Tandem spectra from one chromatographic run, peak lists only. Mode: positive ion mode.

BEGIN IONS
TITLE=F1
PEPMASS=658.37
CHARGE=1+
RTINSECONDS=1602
312.9641 163
320.0528 146
336.1433 139
351.1588 203
373.1702 339
401.0658 173
414.1685 133
432.4138 197
463.1105 171
485.1494 169
486.3531 208
489.2614 136
512.2817 200
535.1781 172
560.1896 141
575.0898 143
585.9637 184
590.6820 179
594.8151 245
595.8854 167
597.2504 207
598.0296 146
599.7716 506
612.1002 203
613.6203 335
614.4211 418
615.1833 702
615.6902 182
621.5516 347
622.4326 301
626.0361 207
627.0543 246
630.3493 133
639.4763 299
640.3859 587
641.2031 999
END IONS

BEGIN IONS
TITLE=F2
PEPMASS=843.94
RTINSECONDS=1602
280.9674 359
387.2261 279
409.2128 307
428.9723 420
437.4692 183
445.3206 270
475.4036 251
489.3688 311
496.1186 206
499.2235 156
503.3957 225
515.1677 289
518.5241 570
521.3433 271
523.2587 165
524.2391 170
527.0208 281
527.5234 373
549.9775 206
554.2569 167
557.1830 222
560.2403 198
568.0009 433
569.2821 232
715.6005 275
720.9480 170
740.1274 446
742.0136 151
762.9479 150
796.9930 452
798.9498 429
805.3120 212
809.1452 202
825.0147 494
825.7018 999
826.3775 859
END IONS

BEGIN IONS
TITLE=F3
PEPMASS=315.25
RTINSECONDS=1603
185.0544 158
241.0561 999
258.9962 114
297.1031 26
298.0889 11
END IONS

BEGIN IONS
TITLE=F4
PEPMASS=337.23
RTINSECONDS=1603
217.1339 41
233.1408 32
237.0295 33
240.1604 48
249.1538 47
252.0997 57
259.2794 60
262.1161 52
264.1196 41
266.1785 50
268.3088 33
275.1463 94
276.0925 62
277.0763 167
278.0984 78
279.2365 72
280.1691 45
281.1199 86
282.2241 38
282.8946 37
289.1611 34
291.0327 197
292.1184 173
293.1220 150
294.1628 97
295.1782 112
296.0468 78
301.0443 128
305.1336 35
309.1761 152
310.0031 93
318.2219 83
319.1314 999
320.0273 402
321.1906 55
322.1893 85
END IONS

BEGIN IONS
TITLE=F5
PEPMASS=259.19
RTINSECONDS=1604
186.1371 19
187.0654 13
188.1387 21
199.0873 21
200.1174 44
201.2554 10
202.0194 17
203.1907 17
213.1115 23
214.0108 24
215.1916 15
216.0430 33
217.0085 24
218.1015 11
228.1094 10
229.1208 19
230.2551 15
231.0096 44
232.1944 10
240.9894 999
242.1691 58
243.1503 17
244.0828 15
245.1851 19
END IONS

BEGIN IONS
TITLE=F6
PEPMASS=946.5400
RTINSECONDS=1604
389.1706 339
428.1224 177
433.4673 709
439.0478 558
446.1175 735
502.1115 223
505.0514 552
520.1996 631
528.2901 214
529.0270 302
535.0302 663
563.2407 351
573.2870 166
590.9442 199
595.3162 546
595.8339 180
605.2782 215
611.1967 179
615.6252 194
622.1331 176
658.1747 277
668.5370 156
735.0384 163
767.5032 179
802.3820 207
829.8981 274
834.3267 197
842.2927 232
850.0303 401
866.4814 999
900.4762 390
901.0866 265
902.4543 805
903.9927 280
910.3704 203
928.1785 939
END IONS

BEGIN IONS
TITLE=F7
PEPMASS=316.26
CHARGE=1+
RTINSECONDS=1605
185.0616 76
186.0287 140
188.0370 10
241.0697 337
242.0375 999
256.2268 15
257.0612 14
259.0896 35
260.0352 135
270.2145 12
272.1935 28
274.2350 12
288.1757 25
289.1972 10
298.1431 90
299.1325 33
END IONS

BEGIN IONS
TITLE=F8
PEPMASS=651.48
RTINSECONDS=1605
303.1083 88
308.2549 88
317.8257 81
325.2502 76
327.1791 131
337.3414 557
393.3036 92
417.3283 75
435.1281 83
489.1763 179
493.0533 70
505.1036 101
523.4675 140
524.9949 110
527.2868 115
531.5319 98
538.3307 106
539.3735 72
563.6237 118
569.7448 140
579.4588 148
583.8600 97
590.5581 158
594.2171 139
604.9118 85
605.6153 118
607.2055 173
608.3308 151
610.2477 71
615.1165 239
620.9189 116
622.6675 108
623.3353 91
624.1542 147
633.2065 999
634.2404 310
END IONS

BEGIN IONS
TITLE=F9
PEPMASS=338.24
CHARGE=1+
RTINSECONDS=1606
182.0642 31
213.0439 47
214.9548 30
226.0383 31
226.9789 35
235.1314 60
236.0089 39
238.0288 42
243.0133 71
250.0941 41
255.9284 31
257.2453 44
268.0942 53
270.1969 35
274.1275 60
276.2462 34
278.2194 83
279.1454 113
280.0872 76
280.8858 46
282.2591 68
286.0872 42
292.1399 99
293.2042 70
294.1504 177
294.8149 31
296.2480 124
297.1878 40
302.2136 67
306.2531 79
310.1378 167
311.2275 90
320.1728 999
321.0992 323
323.3233 37
324.0732 104
END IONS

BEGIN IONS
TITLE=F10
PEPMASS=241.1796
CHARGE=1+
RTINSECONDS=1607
84.0780 13
114.0749 12
121.1087 39
123.0367 17
133.0338 10
134.0296 11
149.0202 20
151.1351 31
152.0803 50
153.0213 15
155.1805 16
162.9046 17
166.9550 35
169.1701 31
181.1041 56
182.0485 80
185.0046 999
192.0405 16
195.1070 58
196.1864 79
197.1164 65
198.2451 13
199.1477 68
200.1454 28
203.2597 18
205.1705 28
209.1084 15
211.1511 30
213.1480 101
214.1476 25
223.0027 410
224.1971 89
226.0845 76
END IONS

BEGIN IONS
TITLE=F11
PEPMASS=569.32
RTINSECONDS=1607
235.1112 51
279.0120 60
340.8975 74
347.1029 93
352.1078 59
367.1691 74
394.0542 46
401.1954 63
428.3817 43
455.5309 83
457.4079 53
458.3993 67
468.2252 59
479.2332 59
483.4396 130
484.1136 53
486.2173 50
489.1871 72
500.8885 158
504.2931 49
509.2689 50
510.0840 160
511.2179 135
522.0532 64
522.9694 105
524.2247 148
525.2677 305
526.2266 267
527.1863 46
533.0870 199
539.4385 49
540.2611 163
541.0927 131
550.3577 273
551.2012 999
552.2978 284
END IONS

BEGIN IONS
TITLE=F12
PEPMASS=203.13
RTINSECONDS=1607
109.0757 31
132.8780 29
142.9866 28
144.0144 58
146.0698 30
147.0481 41
154.0623 85
157.1050 29
158.0620 29
159.0901 83
159.8287 103
160.9969 122
162.0276 116
173.1161 60
174.0349 75
174.9548 492
185.0794 999
186.0344 115
187.0579 25
188.1298 463
201.1838 137
END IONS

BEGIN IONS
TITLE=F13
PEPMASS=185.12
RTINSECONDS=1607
95.0041 25
98.9837 12
107.0673 28
111.0587 51
114.0311 12
121.1098 415
124.8862 37
125.9282 21
127.0719 16
131.0887 42
138.9840 999
143.0501 11
144.0898 16
149.0217 123
157.1323 77
167.1158 277
167.8976 32
170.0985 28
176.2009 13
END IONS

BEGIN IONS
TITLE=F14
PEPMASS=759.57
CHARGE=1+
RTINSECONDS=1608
347.2866 169
367.2336 158
399.2504 146
410.2206 143
415.1474 245
421.1387 174
434.9811 395
445.1739 320
481.3089 172
505.1332 204
526.0995 273
531.3389 224
541.0128 140
545.1393 171
559.5010 193
588.6509 142
595.2057 275
599.7844 152
609.2198 261
631.4301 150
634.9486 146
639.2159 304
685.3831 191
699.5557 164
700.5630 228
712.9371 177
714.1800 371
714.8828 154
715.5143 412
716.0152 309
718.3433 166
723.3995 623
724.1998 277
731.2555 168
741.0068 759
742.4924 999
END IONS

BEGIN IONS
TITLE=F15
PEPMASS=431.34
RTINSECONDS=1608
230.1196 34
267.1882 27
276.9512 29
280.1569 35
293.1458 28
300.1802 43
303.1034 34
308.1337 26
311.2419 35
318.2235 28
331.0101 26
333.1292 34
334.1956 39
335.4012 33
349.2441 39
350.1323 30
357.3125 35
359.1270 41
360.2673 61
361.2184 29
362.6911 56
369.0957 40
371.1584 80
372.1685 101
373.0990 54
385.1176 142
386.1549 81
387.2163 247
388.1278 62
389.2328 52
395.1319 39
396.0001 66
399.1052 30
403.1856 66
413.1402 999
414.1921 283
END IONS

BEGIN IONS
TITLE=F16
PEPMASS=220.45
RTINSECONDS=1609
108.0610 73
114.1302 33
121.1112 44
122.1599 46
134.1467 73
135.1595 73
136.0621 68
137.0461 76
137.9230 30
146.1266 41
147.0847 45
149.1344 49
149.9614 154
151.9206 50
153.0611 37
160.0765 65
161.2000 103
162.0797 184
163.1493 163
164.0877 255
165.1216 84
174.0794 133
174.8835 222
176.0075 145
177.1216 300
178.0391 324
178.9292 245
190.1749 120
191.1004 123
192.0685 255
193.1146 155
202.0573 999
202.9940 799
204.1059 296
205.1704 117
206.1868 42
END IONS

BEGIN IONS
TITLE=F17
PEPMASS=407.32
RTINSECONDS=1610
203.9986 134
231.2253 42
234.1056 47
254.2263 48
281.0806 42
304.1367 49
305.1969 42
307.1666 42
308.0759 79
313.1711 41
317.1511 53
319.0536 88
322.0445 49
326.0117 58
327.2698 60
328.2670 43
334.1436 102
336.2007 46
344.1733 66
346.8680 44
348.1223 58
349.2585 183
353.0886 48
361.1413 106
362.3005 66
363.1930 250
364.1202 212
365.1718 122
371.2106 133
372.1920 54
375.2672 95
377.0613 73
379.3722 90
380.3968 103
389.0866 999
390.2989 411
END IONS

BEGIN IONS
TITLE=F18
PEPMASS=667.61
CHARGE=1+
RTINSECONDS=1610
219.0694 93
297.1858 73
313.0660 130
359.1424 75
407.6718 103
421.9294 107
429.1349 90
433.2409 95
443.3019 153
500.0422 84
503.0721 137
507.4234 83
509.4226 77
513.4432 111
521.4189 240
539.3152 189
540.2439 102
565.1030 390
582.2261 127
591.2991 92
594.4111 77
598.2891 74
598.8682 127
605.2793 174
609.3528 186
613.0637 91
622.9412 179
623.5399 632
624.3732 117
631.2978 136
632.1270 164
638.3195 130
639.1279 234
648.4509 225
649.2025 999
650.1931 408
END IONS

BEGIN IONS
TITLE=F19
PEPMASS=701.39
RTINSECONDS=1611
280.0724 96
337.0489 108
341.2319 104
354.1786 83
363.0367 92
371.1856 82
391.1460 83
413.2893 121
442.8700 107
455.5085 89
480.2296 178
516.2766 125
555.0881 111
556.6195 85
573.4341 94
578.5572 114
581.6870 111
585.1024 100
597.4232 111
603.2804 106
613.3405 105
615.8309 103
621.3478 159
628.7422 164
637.3926 110
639.2628 129
641.2186 95
643.4705 175
655.2699 104
657.3560 420
665.4864 113
666.2981 118
674.3359 135
682.4373 313
683.3207 999
684.1101 248
END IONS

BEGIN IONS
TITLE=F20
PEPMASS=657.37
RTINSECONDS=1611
307.2538 84
323.0848 150
353.3051 89
355.2063 103
417.0659 95
419.5022 123
423.3038 179
430.9227 102
455.1550 125
460.5583 90
463.2994 95
483.1442 224
529.3281 174
531.9880 134
533.2748 84
539.6215 94
541.8088 138
550.3011 92
561.1809 106
575.2627 113
577.2313 141
584.3128 90
587.4561 142
595.2306 204
597.1371 175
613.2386 497
614.3442 289
620.3784 135
621.1603 325
622.2088 99
623.4286 98
624.6827 88
629.2375 143
638.4350 312
639.3151 999
640.3721 358
END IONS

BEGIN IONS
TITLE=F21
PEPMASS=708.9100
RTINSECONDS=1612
200.9559 190
343.2486 208
352.8031 295
456.2928 266
467.3547 182
481.1275 303
483.4331 255
491.2277 234
517.1904 282
525.3029 182
558.7332 342
568.5572 170
574.2230 188
580.9866 218
612.3362 161
621.0551 303
623.3874 152
635.3596 189
640.3199 171
641.1277 253
647.5193 323
649.4046 165
651.5736 221
662.3350 264
663.2041 936
664.1006 498
665.3920 291
667.1539 233
672.2391 237
673.2021 638
674.1713 158
675.0072 145
677.0883 151
679.8461 288
690.2047 790
691.2230 999
END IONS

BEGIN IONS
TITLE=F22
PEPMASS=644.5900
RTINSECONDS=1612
259.2792 103
289.2438 127
319.0432 129
333.7337 98
338.2183 105
342.2222 143
363.2596 158
383.0470 100
383.9933 115
391.8564 149
402.4709 128
416.1316 114
429.4348 154
457.3298 128
463.2191 103
477.0286 113
484.1734 118
498.3058 248
499.3293 124
518.9507 112
520.3915 211
530.5274 184
544.1990 117
547.1650 207
576.6343 176
583.4198 109
586.2725 179
599.2673 344
600.1323 330
601.3676 155
615.4249 144
616.3218 174
617.3511 240
626.3126 930
627.2498 999
644.5826 632
END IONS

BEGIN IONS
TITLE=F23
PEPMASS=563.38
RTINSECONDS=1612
343.1557 97
357.2625 79
363.3369 112
388.3681 84
403.3232 71
406.1900 98
411.1688 75
416.1775 90
439.3460 72
447.3979 95
453.4669 66
464.1854 111
465.1617 73
475.4658 117
478.3337 120
481.4285 69
490.3291 81
491.4206 68
493.7069 78
495.1354 169
501.3031 72
503.4664 203
504.2219 269
505.2867 215
517.3412 77
518.1969 92
519.1905 194
520.3860 256
521.1898 80
527.3332 149
532.4832 134
534.2643 94
535.0352 198
544.2760 116
545.1196 999
546.2946 534
END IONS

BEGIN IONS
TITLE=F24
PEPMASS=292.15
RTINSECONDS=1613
122.9057 39
161.1412 47
163.0864 47
166.0230 37
168.2132 50
177.9315 55
190.0589 60
192.1440 55
196.1136 46
202.2444 41
204.1602 45
205.0159 86
217.2114 54
218.1171 93
219.1351 999
220.1220 58
222.2681 60
231.1202 52
232.0678 207
233.1200 114
234.0293 68
236.1480 61
246.2243 273
247.1941 83
248.1141 122
249.2220 89
250.1495 119
256.2131 173
260.3019 37
262.0904 53
263.1135 121
264.1269 116
265.0269 51
273.2265 217
274.1423 984
275.2113 240
END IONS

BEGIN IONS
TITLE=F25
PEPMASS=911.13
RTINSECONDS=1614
397.2446 130
418.1547 176
444.0800 183
457.2999 293
475.5216 200
480.1897 468
488.8953 182
497.2004 164
517.8442 273
526.1808 189
545.0674 122
555.5049 228
578.2841 130
585.3181 160
591.1590 217
592.3818 514
605.3761 132
623.2880 291
631.2172 212
699.1973 145
706.5616 197
707.2631 150
720.5635 294
748.2824 134
767.2018 155
791.2087 386
805.2924 143
824.8182 288
830.3922 218
833.3249 371
852.7174 303
864.3381 603
875.0657 377
883.2186 188
892.2315 999
893.3118 259
END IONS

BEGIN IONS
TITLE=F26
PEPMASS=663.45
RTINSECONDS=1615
315.1805 27
329.1453 34
351.2735 29
375.1300 30
413.4400 24
427.1572 22
453.4445 31
463.3317 42
475.0285 22
481.2898 25
483.4088 35
509.4951 26
518.3580 22
521.3206 28
522.5031 31
538.3514 27
539.9982 25
551.1453 448
560.3995 23
563.3596 49
573.3304 22
591.3671 32
600.2907 35
601.5590 35
603.5151 87
605.1940 30
607.2810 999
617.3754 68
618.4045 47
619.1590 137
620.2130 59
627.3273 32
630.9795 29
644.5945 50
645.2522 266
646.2268 104
END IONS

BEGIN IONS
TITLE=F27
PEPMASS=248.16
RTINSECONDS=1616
95.9865 31
127.1238 32
135.1066 29
136.0392 30
139.1372 38
146.1365 38
146.9658 36
148.0011 85
150.1863 37
158.1253 55
160.1108 33
162.1438 62
164.0964 63
167.1134 51
174.0660 124
175.0524 35
178.1721 78
179.0522 29
180.1580 50
188.0664 200
189.0276 160
190.1491 103
192.2091 56
202.0076 167
202.9839 169
204.0943 188
205.1063 199
206.0506 131
216.1903 63
218.1857 33
220.1075 266
230.1623 999
231.1994 333
233.1957 67
END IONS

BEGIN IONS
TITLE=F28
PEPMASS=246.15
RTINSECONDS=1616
121.0069 60
126.0078 52
138.0777 85
144.0104 39
162.1116 171
171.9736 89
174.1510 180
174.9026 62
176.0552 61
178.0481 55
186.0645 129
187.0247 150
188.0774 172
189.1388 145
189.9903 123
200.0759 112
201.1548 124
202.0779 196
203.2388 58
204.1374 367
215.1943 85
217.1640 44
218.0980 268
228.0625 999
229.0858 288
231.1271 100
END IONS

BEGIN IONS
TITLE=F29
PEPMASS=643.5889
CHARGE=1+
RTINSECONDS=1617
271.0581 67
357.1095 67
373.9825 65
381.2872 95
411.2662 115
424.9843 75
428.9047 102
456.3651 81
463.2359 64
474.2769 117
475.2443 126
487.3149 90
500.2380 85
511.5825 85
519.6176 64
527.2374 80
528.6128 63
546.3649 81
555.5126 146
563.1434 84
569.1088 71
575.1997 93
575.8865 72
582.2692 75
583.3472 71
584.1457 134
585.3313 120
599.3911 333
600.3984 313
602.2260 93
607.1459 169
611.4717 126
614.3878 148
616.0917 108
625.2583 999
626.2552 424
END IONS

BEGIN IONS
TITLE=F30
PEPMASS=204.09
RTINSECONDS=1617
108.1140 23
121.1141 19
122.0695 61
125.9884 574
133.8941 78
136.0595 34
136.9689 49
138.0164 134
144.0415 65
145.0927 38
146.9645 53
148.0885 120
158.0243 60
159.0141 32
159.9456 40
161.0186 95
162.0775 153
162.9986 54
167.8589 436
175.0520 60
176.1553 200
186.0050 999
187.1188 70
189.1479 130
END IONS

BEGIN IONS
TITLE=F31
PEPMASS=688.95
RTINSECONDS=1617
298.7817 160
352.1890 88
359.2589 139
365.1976 206
373.1736 150
385.0678 99
390.2853 121
408.2091 129
446.1778 100
448.8595 113
479.3087 101
487.1953 184
558.6537 132
561.5110 178
563.3506 145
582.2312 87
589.0078 87
614.5219 164
627.2676 242
628.5114 100
629.4478 320
642.0391 204
643.6376 312
644.7476 96
645.3348 227
646.3816 85
652.2961 144
654.4885 108
655.9371 144
658.2778 95
658.8572 98
659.6665 124
661.2606 134
670.3240 999
670.9966 270
671.4999 517
END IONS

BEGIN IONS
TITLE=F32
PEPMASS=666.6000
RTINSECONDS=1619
226.0464 208
276.1809 205
316.0912 214
327.1758 170
331.1741 253
345.1897 266
403.1895 231
447.3139 376
493.9973 181
514.2584 361
521.3149 285
535.2607 169
542.1694 175
565.0836 166
578.1467 184
585.3504 315
594.2063 165
602.2540 295
605.2037 205
606.3835 185
607.4954 454
608.1031 170
610.3909 207
611.5286 166
620.2520 642
623.4743 394
626.6839 173
630.3946 201
631.0157 349
636.5726 285
637.4457 247
638.3148 305
639.1678 727
648.2236 999
648.9300 192
649.4351 563
END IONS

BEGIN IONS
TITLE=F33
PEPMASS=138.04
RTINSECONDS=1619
56.0397 67
81.9360 138
82.9902 226
95.9373 999
98.9604 55
106.1262 70
110.0332 684
111.0546 136
121.0012 436
122.8860 31
END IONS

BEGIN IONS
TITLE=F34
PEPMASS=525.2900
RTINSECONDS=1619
251.8731 17
294.1324 17
305.1103 26
340.2089 19
342.1537 17
346.2213 26
369.9807 17
377.3208 17
384.9547 30
393.1624 21
412.0189 17
420.2749 17
423.1385 32
424.5166 24
440.4860 25
451.1106 19
453.0128 16
457.0654 38
462.9945 34
463.6770 22
465.0742 59
466.1358 57
467.2155 26
479.1607 42
481.2187 133
482.2571 104
489.0594 73
492.9764 21
495.1158 20
496.3534 41
497.0972 41
506.2329 53
507.1450 222
508.0474 120
511.0459 31
525.2828 999
END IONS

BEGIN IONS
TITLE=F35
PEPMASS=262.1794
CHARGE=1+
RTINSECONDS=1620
121.9812 37
136.1035 37
162.0860 52
164.1533 44
165.0563 34
173.1085 34
174.1219 71
176.1776 83
178.2096 56
179.1379 35
188.1501 63
189.1785 44
190.1369 106
191.2252 56
191.9874 67
202.1144 102
203.1969 138
204.1348 114
205.1969 57
206.0911 57
216.0658 219
217.0227 70
218.0694 147
219.1692 86
220.1195 112
222.2244 39
226.0585 50
230.0532 62
232.1663 54
233.2119 67
234.1344 181
243.2984 89
244.1295 999
245.1139 204
247.1158 97
248.0667 39
END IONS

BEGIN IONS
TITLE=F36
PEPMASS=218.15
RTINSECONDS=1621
107.0819 40
120.1104 53
126.0079 123
133.9899 33
136.1237 76
147.9443 80
149.0281 61
150.0844 56
158.1320 108
159.0783 33
160.0840 60
161.0314 68
162.1324 117
164.1254 53
167.8853 143
172.0615 103
172.9115 96
174.1939 195
175.0329 309
176.0768 382
177.1271 119
186.0279 148
188.1483 100
189.0884 112
190.0770 316
196.8376 32
197.9787 31
200.0499 999
200.9444 313
202.2335 36
203.2005 341
209.1130 33
END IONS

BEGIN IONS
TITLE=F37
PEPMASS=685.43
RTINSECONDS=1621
265.2008 89
269.0602 80
319.2371 80
341.1377 82
363.1559 99
367.4247 119
393.1895 137
425.4229 180
446.2533 106
447.2741 95
464.7875 85
474.1748 112
498.5180 106
509.2302 109
523.2098 187
525.3993 334
540.0482 100
541.2015 91
557.4100 92
560.9771 99
563.3161 151
586.1826 126
613.1951 86
622.1266 89
626.6446 101
627.3085 82
639.2353 341
641.2719 428
642.1031 96
649.2852 330
657.2141 211
666.0989 122
666.6042 204
667.2198 999
668.0679 120
685.4265 777
END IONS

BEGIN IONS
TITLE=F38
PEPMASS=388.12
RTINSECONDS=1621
224.0735 31
226.0781 175
228.2487 33
230.1070 37
234.0623 35
246.1604 44
262.1801 39
274.3416 34
284.2310 32
290.2007 32
298.2106 39
302.2490 38
303.2003 40
312.3622 54
313.2848 43
324.2098 44
326.1081 92
327.0508 50
328.1254 103
329.2224 108
330.2125 54
342.1779 169
343.2395 108
344.3661 197
345.3302 39
346.1780 46
346.8810 35
352.2340 140
356.1629 68
358.1483 164
358.8594 66
360.2388 173
361.3690 32
369.2046 153
370.2239 999
371.1946 205
END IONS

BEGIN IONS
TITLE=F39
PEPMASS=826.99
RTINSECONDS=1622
334.8969 238
358.0634 178
367.1789 139
368.4166 155
372.1475 211
381.1377 149
388.4098 318
390.1129 161
393.3619 208
435.1468 206
437.2604 189
443.1545 275
445.4410 204
469.4273 157
479.1505 141
488.2584 134
493.0729 144
515.2333 225
551.2390 203
569.9957 150
607.7511 198
615.2435 135
680.2413 204
699.0735 252
709.7015 222
714.3301 139
717.4689 145
752.4656 193
781.5222 581
782.5000 461
783.3613 471
791.0787 550
799.4910 173
800.6187 322
808.4481 999
809.2875 282
END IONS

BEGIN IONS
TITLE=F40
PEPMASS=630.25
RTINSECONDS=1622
315.2387 86
389.0606 124
414.2876 146
429.2066 110
441.2522 129
451.0251 256
453.3466 93
461.0827 293
470.2360 110
484.3949 166
499.1040 97
501.5884 121
504.1127 104
506.1718 134
516.1646 242
543.3721 97
547.3645 108
553.3351 102
556.3416 109
559.3162 100
562.3401 157
569.2412 119
570.3403 318
571.3755 182
584.1481 246
585.4274 134
586.2940 258
587.2073 172
593.5512 105
594.2526 126
596.2742 130
601.2224 141
602.2093 255
611.3028 744
612.2657 999
613.2192 489
END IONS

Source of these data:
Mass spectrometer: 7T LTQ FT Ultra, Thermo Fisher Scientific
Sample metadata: method: reverse phase LC, positive ESI, FT-ICR; run type: pooled QC
Project: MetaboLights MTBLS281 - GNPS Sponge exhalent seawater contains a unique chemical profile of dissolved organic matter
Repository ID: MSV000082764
